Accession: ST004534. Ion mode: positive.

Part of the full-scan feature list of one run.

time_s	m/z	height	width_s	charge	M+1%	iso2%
39	453.209	3.4e5	9	-	-	-
40	468.389	1.5e5	9	-	-	-
41	481.261	3.2e5	9	1	23	-
41	469.385	2.9e5	9	-	-	-
41	485.359	2.4e5	9	1	31	-
41	467.409	2.1e5	9	1	29	-
41	495.440	2.1e5	9	1	38	-
41	479.482	1.9e5	9	1	31	-
41	455.334	1.8e5	9	-	-	-
41	479.278	1.6e5	9	1	26	-
41	489.320	1.3e5	9	-	-	-
41	460.492	1.3e5	9	1	16	-
41	498.239	1.2e5	9	-	-	-
43	537.915	1.1e6	9	1	23	-
43	501.376	7.3e5	9	-	-	-
43	509.549	5.4e5	9	-	-	-
43	533.920	3.1e5	9	-	-	-
43	505.332	2.5e5	9	-	-	-
43	522.560	2.1e5	9	-	-	-
43	518.498	1.7e5	9	-	-	-
43	530.381	1.5e5	9	-	-	-
43	529.459	1.2e5	9	1	41	-
44	501.464	9.2e5	9	-	-	-
44	533.345	5.6e5	9	-	-	-
44	549.560	5.4e5	9	-	-	-
44	530.527	2.9e5	9	-	-	-
44	508.990	2.7e5	9	-	-	-
44	503.205	1.3e5	9	-	-	-
44	545.286	1.3e5	9	-	-	-
44	531.407	1.2e5	9	-	-	-
44	537.285	1.2e5	9	-	-	-
45	533.529	2.2e6	9	-	-	-
45	508.623	3.5e5	9	-	-	-
45	517.349	2.2e5	9	-	-	-
45	548.503	1.4e5	9	-	-	-
45	544.617	1.3e5	9	-	-	-
46	536.576	2.2e6	9	-	-	-
46	524.371	3.9e5	9	-	-	-
46	516.483	3.7e5	9	-	-	-
46	504.322	3.7e5	9	-	-	-
